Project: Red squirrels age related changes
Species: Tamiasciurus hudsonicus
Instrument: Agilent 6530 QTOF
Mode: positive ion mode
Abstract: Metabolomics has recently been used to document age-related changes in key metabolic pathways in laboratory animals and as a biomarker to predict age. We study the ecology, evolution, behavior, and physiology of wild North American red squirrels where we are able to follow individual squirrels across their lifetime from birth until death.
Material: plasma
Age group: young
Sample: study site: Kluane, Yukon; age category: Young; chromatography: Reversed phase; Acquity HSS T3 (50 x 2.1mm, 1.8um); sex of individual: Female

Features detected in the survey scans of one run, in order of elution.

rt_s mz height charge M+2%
1090 954.327 9.1e3 - -
1090 959.316 3.5e3 - -
1090 959.527 3.4e3 - -
1091 269.212 1.3e4 1 -
1091 796.599 4.0e3 - -
1091 799.435 3.0e3 3 -
1091 795.439 4.3e3 - -
1092 251.165 8.5e3 - -
1092 274.181 3.0e3 - -
1093 229.180 3.4e3 - -
1093 353.230 3.6e3 - -
1093 403.246 3.2e3 - -
1094 195.107 3.2e3 - -
1095 271.207 3.1e3 - -
1095 355.190 1.2e4 1 -
1096 297.186 1.6e4 1 -
1096 746.811 4.0e3 2 -
1096 746.560 2.9e3 2 -
1096 225.148 5.0e3 - -
1096 995.081 3.4e3 3 -
1096 315.197 3.2e3 - -
1097 359.219 7.4e3 1 -
1097 319.232 4.3e3 - -
1097 347.193 3.0e3 - -
1097 343.225 6.5e3 - -
1098 341.119 1.1e4 1 -
1098 357.204 1.4e4 1 -
1098 363.100 9.0e3 1 8
1098 155.142 4.2e3 - -
1100 267.161 7.5e3 - -
1100 317.211 7.2e3 1 -
1100 239.162 1.3e4 1 -
1100 149.060 5.4e3 - -
1100 199.170 2.9e3 1 -
1101 111.117 3.0e3 - -
1102 418.262 5.6e3 1 15
1102 277.181 4.1e3 - -
1102 207.136 3.3e3 - -
1103 519.329 4.5e3 1 -
1103 497.348 3.8e3 - -
1104 349.203 3.4e3 - -
1104 373.204 2.8e3 - -
1104 616.178 1.6e4 1 -
1104 116.986 4.0e3 - -
1104 373.199 3.2e3 - -
1105 382.296 1.2e4 1 -
1105 815.589 2.9e3 - -
1106 314.215 4.7e3 - -
1106 183.138 9.8e3 1 -
1106 341.210 8.3e3 1 -
1106 273.148 5.9e3 1 -
1107 273.218 3.0e3 1 -
1107 283.205 1.1e4 1 -
1107 301.217 5.1e3 - -
1107 263.164 3.9e3 - -
1109 291.160 4.0e3 - -
1109 233.153 3.3e3 - -
1110 560.263 1.3e4 1 18
1110 572.227 6.1e3 1 33
1110 633.257 5.1e3 - -
1110 557.255 3.0e3 2 -
1110 345.198 2.8e3 - -
1111 570.218 1.4e4 1 -
1111 461.254 3.7e3 - -
1111 569.213 1.1e4 - -
1111 535.299 4.4e3 - -
1112 477.299 4.4e3 1 -
1113 317.211 7.8e3 1 -
1113 495.207 3.3e3 - -
1113 545.246 2.8e3 - -
1113 335.222 1.2e4 1 -
1113 563.249 6.2e3 1 -
1113 527.232 4.7e3 - -
1113 285.104 4.6e3 - -
1113 355.196 3.7e3 1 -
1113 201.164 3.4e3 - -
1113 227.166 3.2e3 - -
1113 254.085 3.1e3 - -
1113 301.101 3.0e3 - -
1114 331.228 1.4e4 1 -
1114 357.204 1.4e4 1 -
1114 371.221 1.1e4 1 -
1114 531.224 6.6e3 1 -
1114 267.160 4.3e3 - -
1114 513.214 3.6e3 1 -
1114 271.207 3.5e3 - -
1114 586.235 1.6e4 1 5
1114 999.439 3.9e3 - -
1114 793.415 3.4e3 1 27
1115 864.457 5.9e3 1 -
1115 974.490 4.0e3 1 -
1115 435.204 3.5e3 - -
1115 419.210 1.5e4 1 -
1115 401.198 1.2e4 1 -
1115 990.456 9.4e3 1 27
1115 636.428 4.9e3 1 -
1115 435.281 4.4e3 - -
1115 771.408 4.3e3 1 -
1115 119.086 2.9e3 - -
1116 738.426 1.2e4 1 19
